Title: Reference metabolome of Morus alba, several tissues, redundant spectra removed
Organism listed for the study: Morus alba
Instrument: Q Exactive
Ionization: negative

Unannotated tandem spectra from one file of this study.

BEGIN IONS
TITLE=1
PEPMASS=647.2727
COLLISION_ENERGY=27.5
59.013 261
71.013 79
96.959 77
135.044 74
173.045 70
191.056 114
201.103 138
209.118 79
213.102 91
229.098 195
229.133 77
239.119 77
273.125 75
285.125 127
291.115 64
301.120 192
319.130 999
320.133 95
327.135 83
404.162 83
529.246 332
530.249 79
553.244 107
571.256 649
572.259 127
615.246 577
616.249 79
647.269 257
END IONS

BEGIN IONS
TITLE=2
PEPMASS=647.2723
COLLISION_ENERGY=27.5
59.012 237
71.013 142
89.023 71
96.959 88
101.023 84
113.024 59
122.060 203
134.060 60
135.044 64
173.045 69
180.066 162
188.071 126
191.055 166
239.119 102
265.098 128
279.113 68
293.094 101
307.109 208
308.116 330
309.123 53
340.107 175
430.177 233
448.188 329
474.167 81
492.178 999
493.180 123
524.204 839
525.206 110
END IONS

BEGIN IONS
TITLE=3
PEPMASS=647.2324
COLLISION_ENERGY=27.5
59.012 10
71.013 12
78.958 542
96.968 999
111.019 45
191.055 16
285.076 10
305.017 15
306.120 12
END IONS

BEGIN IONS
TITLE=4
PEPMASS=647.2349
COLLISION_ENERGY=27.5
59.013 842
71.012 540
73.028 592
83.013 153
85.028 83
87.007 58
89.023 174
93.033 138
96.959 158
101.023 505
109.029 108
113.024 112
134.036 68
135.044 149
147.044 109
159.045 61
161.045 132
189.091 171
191.056 297
192.060 71
193.086 128
201.091 110
205.086 56
219.102 999
220.107 104
381.171 505
603.246 559
604.244 95
END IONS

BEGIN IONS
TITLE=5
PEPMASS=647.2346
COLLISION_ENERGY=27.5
59.013 273
69.891 78
71.012 120
93.033 64
96.959 55
101.023 59
113.023 52
119.049 131
125.023 84
134.036 66
135.044 91
147.044 56
163.075 55
173.045 49
175.075 104
189.092 123
191.056 124
193.086 291
201.091 79
205.086 94
219.102 999
220.106 62
291.113 102
323.129 161
399.181 579
400.184 66
485.183 56
615.246 67
END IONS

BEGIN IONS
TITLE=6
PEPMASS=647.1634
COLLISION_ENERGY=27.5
59.012 62
71.012 70
72.992 38
75.007 39
85.028 35
96.959 204
98.023 33
99.008 36
101.023 33
112.987 87
135.045 46
142.998 33
145.013 52
149.024 35
161.024 37
171.010 40
173.045 51
179.034 72
179.070 37
191.055 91
234.053 37
249.076 49
263.058 133
291.088 126
309.098 38
335.090 37
603.174 75
647.164 999
END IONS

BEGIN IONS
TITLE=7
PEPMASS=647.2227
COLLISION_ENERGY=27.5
78.958 117
79.956 26
96.959 999
96.968 217
98.024 139
191.055 15
END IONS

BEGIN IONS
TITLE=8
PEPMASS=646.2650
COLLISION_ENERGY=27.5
58.028 63
59.012 55
74.023 152
86.023 59
87.055 31
96.959 43
99.055 125
108.020 29
128.034 351
141.066 31
143.045 438
146.045 38
153.066 41
160.007 116
165.018 67
177.033 40
179.046 93
180.042 50
191.055 46
195.065 64
210.088 71
225.076 42
226.080 28
254.078 110
272.089 216
288.066 68
306.077 999
307.080 63
END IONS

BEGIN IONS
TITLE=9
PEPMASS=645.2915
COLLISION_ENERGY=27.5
85.028 61
93.033 27
127.039 18
133.029 34
134.036 10
135.044 123
161.023 173
173.045 28
179.034 70
191.055 999
192.059 39
309.207 58
353.088 129
354.091 12
483.259 30
645.292 36
END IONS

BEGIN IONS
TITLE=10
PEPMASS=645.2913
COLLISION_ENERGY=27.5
67.018 37
71.012 26
85.028 111
87.008 50
93.033 252
111.044 35
124.015 31
127.039 24
133.028 55
134.036 83
135.044 540
136.048 26
137.023 35
151.039 70
160.016 26
161.023 88
173.045 281
178.027 37
179.034 128
191.055 999
192.059 31
308.089 73
351.072 33
352.080 73
409.238 143
427.249 80
453.228 151
645.291 126
END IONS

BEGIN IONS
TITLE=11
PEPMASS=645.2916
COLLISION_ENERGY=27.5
71.012 23
85.028 74
93.033 41
108.021 20
124.015 59
125.023 29
132.020 40
134.036 62
135.044 999
136.046 31
150.031 46
151.039 115
160.015 48
161.023 43
173.045 29
179.034 192
180.041 23
191.055 840
192.059 23
281.118 43
307.082 47
308.090 173
352.079 77
409.240 45
435.218 25
453.228 172
454.231 32
645.292 24
END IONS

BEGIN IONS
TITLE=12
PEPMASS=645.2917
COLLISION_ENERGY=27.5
59.012 31
67.018 70
71.013 41
85.028 124
87.008 81
93.033 378
109.028 27
111.044 63
127.039 27
134.036 34
135.044 310
137.024 26
151.039 33
173.045 180
179.034 59
185.060 34
191.055 999
192.058 49
225.091 27
255.139 133
281.119 30
308.089 46
352.080 39
409.238 29
427.248 71
453.228 183
454.232 28
645.291 377
END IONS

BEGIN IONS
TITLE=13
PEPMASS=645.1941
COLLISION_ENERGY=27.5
58.028 59
59.013 103
70.028 64
71.013 48
74.023 349
83.067 24
85.028 42
89.023 33
93.034 23
96.959 50
98.024 64
101.023 25
109.029 22
116.034 101
116.050 93
142.065 49
159.092 41
191.056 92
201.103 28
203.082 386
227.034 89
245.093 999
246.097 48
255.030 151
284.033 191
285.039 60
609.146 190
610.147 29
END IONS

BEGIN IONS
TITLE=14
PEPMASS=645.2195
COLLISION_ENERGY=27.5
59.013 762
71.013 409
73.028 349
85.028 203
87.007 94
89.023 101
93.033 377
96.959 261
98.955 91
101.023 253
109.028 134
113.023 121
134.036 156
135.044 288
137.023 141
159.044 323
173.045 509
189.091 154
191.055 999
203.070 134
209.117 134
217.086 707
301.120 124
379.155 450
427.249 539
453.228 164
483.266 91
601.229 475
END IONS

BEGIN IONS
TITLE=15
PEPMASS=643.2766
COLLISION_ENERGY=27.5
59.012 71
71.012 40
78.958 21
85.028 126
87.007 31
93.034 71
96.959 356
109.029 25
111.044 24
123.044 27
127.039 32
135.044 20
137.023 19
173.045 62
191.055 999
192.059 39
197.061 25
197.118 35
199.039 86
209.060 57
209.118 23
268.111 27
337.071 24
407.223 210
408.227 25
425.235 55
451.213 308
452.215 46
END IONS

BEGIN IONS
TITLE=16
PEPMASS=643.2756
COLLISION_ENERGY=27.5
59.012 30
60.992 40
67.018 138
69.033 45
71.012 62
81.033 32
85.028 97
87.007 183
93.033 905
111.044 107
134.036 75
135.044 451
137.096 51
155.034 32
161.023 34
171.102 83
172.105 34
173.045 481
179.034 153
191.055 999
192.059 32
193.084 185
194.088 84
308.090 43
352.079 29
407.223 55
451.213 55
643.276 546
END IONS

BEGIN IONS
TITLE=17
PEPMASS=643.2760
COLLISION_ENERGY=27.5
59.012 19
60.992 38
67.018 155
69.033 31
71.013 48
81.033 33
83.049 21
85.028 34
87.008 160
93.033 999
94.037 26
99.008 19
111.044 132
129.018 21
134.036 133
135.044 233
137.024 27
155.034 44
161.023 22
173.045 759
174.048 23
179.034 31
191.055 315
291.197 113
407.223 49
425.232 47
451.213 60
643.275 464
END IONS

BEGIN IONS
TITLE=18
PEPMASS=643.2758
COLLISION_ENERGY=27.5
60.992 55
67.018 161
69.033 40
71.013 48
81.033 26
83.049 24
87.008 172
93.033 999
94.037 21
111.044 137
129.018 23
134.036 128
135.044 79
137.023 26
155.034 40
173.045 557
178.026 26
191.055 161
222.087 39
291.197 93
309.207 58
310.210 22
311.220 26
331.189 87
332.192 31
425.232 31
451.212 39
643.276 569
END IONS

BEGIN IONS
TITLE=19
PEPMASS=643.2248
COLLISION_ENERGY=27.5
59.013 175
71.012 125
85.028 67
89.023 62
93.033 38
95.013 44
101.023 68
108.021 638
109.029 413
113.023 38
121.028 35
135.044 57
151.003 75
152.011 658
153.018 310
161.023 28
165.018 30
173.045 31
178.998 38
191.055 106
255.029 82
271.025 150
300.027 268
301.035 237
463.089 283
464.089 31
481.077 42
643.224 999
END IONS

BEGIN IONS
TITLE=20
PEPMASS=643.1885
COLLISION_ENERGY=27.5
59.013 99
71.012 62
85.028 39
87.008 238
89.023 41
93.033 923
101.023 41
107.049 129
111.044 41
113.023 41
117.033 57
119.049 999
121.028 116
135.044 73
137.023 922
138.027 40
145.029 149
147.044 87
155.034 154
163.039 674
179.034 206
191.034 75
191.055 41
299.077 94
317.088 164
481.135 455
482.140 54
643.187 182
END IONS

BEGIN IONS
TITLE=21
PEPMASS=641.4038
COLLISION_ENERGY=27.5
71.012 98
125.096 16
125.992 23
141.091 49
165.016 48
165.090 11
181.083 27
183.099 23
193.084 101
201.112 10
209.079 46
221.079 30
222.087 711
223.094 360
224.098 19
225.074 14
227.091 20
254.077 67
262.118 12
291.198 14
303.194 18
309.207 89
313.179 19
331.189 999
332.193 95
532.287 30
END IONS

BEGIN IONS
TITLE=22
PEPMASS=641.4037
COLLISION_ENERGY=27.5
57.033 29
69.033 42
119.086 114
121.101 31
125.096 39
127.112 27
137.096 141
139.112 48
155.107 29
167.106 27
171.102 470
179.104 31
185.117 128
193.084 80
201.113 32
207.100 888
208.103 42
213.113 45
227.180 27
245.191 53
273.186 50
291.197 132
295.168 45
309.207 999
310.210 91
313.178 774
314.183 73
641.402 88
END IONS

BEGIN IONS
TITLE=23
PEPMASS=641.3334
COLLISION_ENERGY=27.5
59.013 999
71.013 296
73.028 110
83.012 60
85.028 176
87.008 73
89.023 114
93.033 82
96.959 87
101.023 185
109.029 111
113.023 124
116.927 89
121.029 193
123.044 132
135.044 202
137.024 133
151.039 68
173.045 118
179.034 67
191.055 322
211.134 61
255.031 72
283.024 183
285.125 93
299.022 86
325.202 134
609.231 70
END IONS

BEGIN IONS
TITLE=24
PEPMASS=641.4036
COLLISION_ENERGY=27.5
69.033 42
108.057 11
119.085 40
125.096 38
127.112 10
135.081 10
137.096 261
138.100 13
165.089 27
171.102 306
172.105 13
191.069 12
193.084 999
194.087 47
201.112 13
209.079 17
211.133 62
291.197 17
309.207 192
310.210 19
331.189 96
332.192 11
641.401 71
END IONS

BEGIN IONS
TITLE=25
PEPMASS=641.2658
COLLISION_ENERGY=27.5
59.013 502
71.013 486
72.992 630
75.007 106
88.987 280
89.023 524
90.019 115
91.002 999
99.044 641
101.023 301
113.023 222
119.034 213
125.023 103
137.024 281
143.034 162
151.003 125
161.045 106
179.055 107
271.025 294
287.020 420
299.019 123
315.015 715
316.021 398
317.030 467
461.072 252
478.076 202
479.082 559
480.086 107
END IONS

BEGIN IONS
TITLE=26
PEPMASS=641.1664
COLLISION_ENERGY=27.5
59.013 105
96.959 540
109.028 301
121.029 70
123.008 114
123.044 914
124.016 241
125.023 366
135.044 141
151.039 500
161.023 93
165.055 80
175.039 94
191.055 74
199.039 70
211.039 157
211.133 77
225.055 121
227.071 497
229.050 215
258.053 71
261.040 166
379.082 999
380.083 105
489.119 928
490.123 154
623.156 120
641.164 186
END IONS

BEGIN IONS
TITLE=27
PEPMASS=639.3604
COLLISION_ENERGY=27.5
55.018 42
57.033 49
59.013 999
71.013 556
72.992 37
73.028 164
83.013 118
85.028 279
87.007 70
89.023 113
95.013 55
97.028 39
99.008 66
101.023 379
111.008 51
113.023 252
125.023 81
143.034 57
161.045 65
191.055 52
417.286 55
435.297 160
459.272 33
579.339 882
580.342 153
597.349 787
598.351 113
639.357 159
END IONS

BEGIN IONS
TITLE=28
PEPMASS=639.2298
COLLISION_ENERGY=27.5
58.005 36
59.013 704
71.013 431
72.992 52
85.028 81
87.007 52
89.023 443
91.054 41
93.033 36
95.013 45
101.023 221
109.028 79
113.023 140
119.034 171
121.029 58
134.036 35
135.044 472
136.048 28
143.034 26
179.055 50
183.138 37
191.055 62
297.113 233
298.116 28
391.268 35
477.177 999
478.180 119
595.330 35
END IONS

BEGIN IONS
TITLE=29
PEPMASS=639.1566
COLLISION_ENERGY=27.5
71.012 13
89.038 15
93.033 156
105.033 19
133.029 60
137.023 427
138.027 16
177.019 999
178.022 57
192.025 10
198.927 10
299.077 64
339.072 150
END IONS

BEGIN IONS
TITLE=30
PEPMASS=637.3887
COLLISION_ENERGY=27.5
59.012 102
68.941 24
78.958 230
83.049 34
99.884 29
137.096 56
152.995 138
167.107 31
171.102 115
201.112 60
209.117 66
247.205 33
255.233 134
256.281 28
277.215 38
291.197 514
292.201 37
309.173 61
309.207 999
310.209 75
391.227 42
409.230 46
437.374 29
485.852 28
583.411 32
619.362 52
620.348 27
END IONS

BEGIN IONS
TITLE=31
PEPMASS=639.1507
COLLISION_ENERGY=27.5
65.038 79
67.017 45
97.028 85
109.028 420
135.008 59
135.044 170
137.023 999
151.039 87
159.044 51
163.003 55
177.018 50
179.034 240
187.039 58
227.072 66
261.111 139
262.118 250
273.040 87
307.191 144
308.194 51
309.206 62
329.173 82
331.189 297
347.092 113
391.082 113
501.118 153
529.116 62
621.142 111
639.150 464
END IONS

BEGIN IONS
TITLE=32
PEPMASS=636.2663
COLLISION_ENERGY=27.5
58.028 379
59.012 120
70.029 44
71.013 57
72.008 28
73.028 27
74.024 36
75.008 45
87.008 34
89.023 51
91.054 22
93.034 30
96.959 25
101.023 47
102.018 217
109.029 24
113.023 28
116.034 34
116.927 41
117.928 22
147.044 151
149.060 21
164.071 590
165.074 24
173.045 32
191.056 120
206.082 999
207.085 67
END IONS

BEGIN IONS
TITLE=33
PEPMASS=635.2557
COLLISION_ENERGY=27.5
59.013 999
71.013 506
72.992 49
73.028 154
83.012 74
85.028 228
87.008 92
89.023 298
93.034 66
95.013 68
96.959 81
101.023 351
108.021 44
113.023 246
119.034 89
125.023 101
135.044 70
137.023 50
143.034 68
161.045 101
165.019 49
173.045 62
179.034 47
191.055 146
531.245 557
532.250 93
549.255 383
591.265 51
END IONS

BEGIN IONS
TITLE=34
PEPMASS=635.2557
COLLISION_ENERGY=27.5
59.013 999
71.013 566
72.992 39
73.028 210
83.013 77
85.028 186
87.008 59
89.023 315
93.034 35
95.013 64
96.959 81
99.008 42
101.023 373
113.023 454
119.034 147
125.023 29
143.034 68
161.045 173
179.056 63
191.055 69
206.082 47
369.192 72
387.202 41
531.244 523
532.248 70
549.254 336
550.258 59
591.269 72
END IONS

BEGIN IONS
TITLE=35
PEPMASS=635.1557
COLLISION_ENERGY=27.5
59.013 123
65.038 50
67.018 51
71.013 51
91.018 69
93.033 140
109.028 203
121.028 62
123.044 169
135.008 80
135.044 133
137.023 999
151.039 66
153.018 79
163.039 91
187.040 111
191.055 89
273.041 69
317.082 56
361.108 89
421.108 53
439.119 74
483.108 402
497.122 86
525.117 82
573.155 67
607.162 51
635.155 535
END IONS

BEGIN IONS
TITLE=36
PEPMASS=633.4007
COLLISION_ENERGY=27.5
66.978 39
71.014 39
78.958 89
97.065 35
109.064 164
125.096 249
127.075 999
136.052 46
139.112 101
171.065 436
171.102 35
187.097 123
199.133 48
201.113 310
255.231 54
267.160 43
275.165 40
277.218 162
293.176 290
311.189 76
355.177 62
END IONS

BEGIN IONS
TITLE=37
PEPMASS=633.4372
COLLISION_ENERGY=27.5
69.033 52
84.021 133
97.028 49
97.065 68
119.085 33
123.081 32
125.096 89
135.080 43
137.096 266
139.112 31
171.102 999
172.105 52
185.118 46
187.097 32
193.123 35
201.113 61
225.148 61
273.187 50
289.180 77
291.197 218
305.175 85
307.191 141
309.206 134
321.170 42
341.233 904
342.238 59
461.327 38
633.440 252
END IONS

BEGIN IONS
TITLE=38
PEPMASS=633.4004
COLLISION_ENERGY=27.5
57.033 33
59.013 22
97.065 21
111.080 90
123.080 67
125.096 182
127.112 56
137.096 70
139.112 37
149.097 23
151.112 58
153.091 29
155.107 23
155.143 22
171.102 137
195.102 23
199.097 31
199.133 118
201.113 498
213.113 373
227.128 47
245.191 61
289.181 511
290.182 52
307.191 933
308.195 79
325.202 999
326.206 86
END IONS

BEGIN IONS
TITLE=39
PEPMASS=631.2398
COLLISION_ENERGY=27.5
59.012 359
71.013 212
72.992 59
73.028 182
83.013 78
83.049 61
87.008 91
93.034 53
96.959 118
101.023 197
104.025 143
109.028 94
133.028 108
135.044 169
148.016 151
161.045 64
173.045 74
176.011 874
177.018 999
178.022 75
191.056 282
203.107 174
297.113 121
365.175 62
451.213 148
469.222 309
496.137 51
587.248 160
END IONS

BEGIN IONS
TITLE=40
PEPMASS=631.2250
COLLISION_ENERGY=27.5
59.013 769
67.018 61
71.012 93
85.028 123
89.023 81
93.033 263
96.959 64
109.028 65
133.029 64
133.050 317
135.044 820
137.023 112
161.024 124
165.018 302
173.045 438
179.034 999
180.042 240
183.066 102
191.056 825
195.066 438
225.077 556
341.088 91
346.106 85
353.087 77
361.129 365
409.150 307
439.125 80
457.136 271
END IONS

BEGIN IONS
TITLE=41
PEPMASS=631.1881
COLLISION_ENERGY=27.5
59.013 19
71.013 39
85.028 57
87.008 42
89.023 27
93.033 90
96.959 33
111.044 24
127.039 16
133.028 21
133.050 124
134.037 15
135.044 500
136.048 15
137.024 13
161.023 57
173.045 55
179.034 480
180.038 19
191.055 999
192.058 36
323.078 26
341.088 39
353.088 134
457.136 92
497.131 39
515.141 17
631.188 280
END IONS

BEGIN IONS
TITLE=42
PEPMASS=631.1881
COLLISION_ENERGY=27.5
59.013 27
71.013 35
85.028 121
87.007 39
89.023 21
93.033 55
96.959 28
109.028 19
111.044 18
113.024 17
127.039 32
133.028 70
133.050 69
135.044 110
137.023 23
161.024 257
173.045 27
179.034 69
191.055 999
192.058 26
205.051 28
233.045 125
277.072 67
353.088 24
395.098 56
439.125 171
497.130 18
631.188 320
END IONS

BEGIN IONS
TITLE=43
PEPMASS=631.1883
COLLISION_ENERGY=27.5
59.013 57
67.018 41
71.013 97
85.028 36
87.008 49
89.023 61
93.033 242
109.029 28
111.044 42
133.050 292
134.037 36
135.044 999
137.023 52
155.034 37
161.023 55
173.045 445
179.034 982
180.038 46
191.055 288
225.077 29
323.077 98
341.088 127
353.088 81
413.108 31
457.135 438
458.140 43
515.142 34
631.188 324
END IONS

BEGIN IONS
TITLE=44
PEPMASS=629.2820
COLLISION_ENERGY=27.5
59.012 398
71.013 380
72.992 174
73.028 74
85.028 100
87.008 73
89.023 94
93.033 114
96.959 144
99.008 111
101.023 104
109.028 116
110.000 122
124.987 93
135.044 156
137.024 86
137.995 128
152.010 88
173.045 145
191.055 334
389.197 285
431.207 999
432.209 148
449.217 86
511.255 322
512.260 75
569.261 78
593.255 110
END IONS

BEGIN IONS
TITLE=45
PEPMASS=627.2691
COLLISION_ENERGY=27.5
59.013 23
71.013 14
78.958 119
79.956 37
96.959 999
96.968 184
135.044 18
191.056 24
253.093 14
291.040 24
293.212 39
335.029 11
351.062 29
354.099 16
363.088 10
473.123 11
END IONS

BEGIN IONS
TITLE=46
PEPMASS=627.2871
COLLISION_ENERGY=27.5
57.033 32
58.005 19
59.013 999
71.013 455
72.992 41
73.028 16
85.028 88
87.008 38
89.023 533
95.012 32
101.023 185
111.008 18
113.023 164
119.034 214
125.024 25
131.034 28
143.034 51
149.096 21
161.044 75
165.018 66
179.055 273
180.042 17
195.065 38
259.968 17
394.251 19
405.213 25
567.265 133
614.089 17
END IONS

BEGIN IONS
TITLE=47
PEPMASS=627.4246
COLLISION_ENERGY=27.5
59.012 13
69.881 31
71.013 108
78.958 14
93.033 13
121.101 20
125.096 28
125.992 36
165.016 51
171.101 36
173.045 12
191.056 20
193.048 12
193.084 18
221.079 43
222.087 999
223.090 43
236.103 22
254.077 119
275.202 55
276.203 15
277.214 13
293.213 70
294.216 20
311.223 131
333.205 993
334.208 92
516.295 15
END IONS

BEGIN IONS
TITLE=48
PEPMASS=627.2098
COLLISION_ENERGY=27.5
73.028 15
191.055 13
437.126 19
438.133 17
451.143 16
452.148 56
481.150 99
482.154 24
493.152 21
494.157 13
495.167 208
496.168 42
508.181 34
509.182 18
512.136 13
526.147 16
535.161 29
536.169 33
540.171 36
551.193 464
552.196 99
555.187 21
568.161 17
572.154 29
586.171 22
595.183 95
596.186 22
627.209 999
END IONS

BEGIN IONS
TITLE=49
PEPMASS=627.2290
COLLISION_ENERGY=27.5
59.013 784
71.013 141
89.023 87
93.033 62
101.023 90
121.029 95
125.023 72
135.044 145
137.023 74
149.023 303
150.031 542
153.018 67
161.024 88
161.060 81
164.047 68
165.055 807
179.034 110
179.070 63
180.042 96
191.056 132
194.058 170
195.066 999
209.081 386
229.144 117
297.062 70
357.135 449
405.160 138
447.186 85
END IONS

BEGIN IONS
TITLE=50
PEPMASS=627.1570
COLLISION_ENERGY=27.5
59.012 24
71.012 42
81.033 21
85.028 38
93.033 31
95.013 32
101.023 33
108.021 618
109.028 305
113.023 27
123.008 40
123.044 69
125.023 28
151.003 29
152.011 683
153.018 356
166.026 24
167.034 205
191.055 34
297.063 71
311.078 106
315.072 31
421.113 36
433.076 23
465.104 999
466.106 84
507.116 36
627.156 323
END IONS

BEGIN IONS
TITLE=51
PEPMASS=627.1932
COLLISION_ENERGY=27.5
59.013 340
71.013 41
91.018 301
96.959 28
108.021 57
109.028 325
123.044 46
135.008 876
137.024 63
149.023 27
152.011 63
153.018 999
154.022 34
165.019 88
175.039 35
177.018 44
179.034 28
180.042 43
191.056 46
195.066 72
225.077 53
243.066 96
297.062 565
298.065 48
405.119 591
406.122 56
465.108 72
491.157 34
END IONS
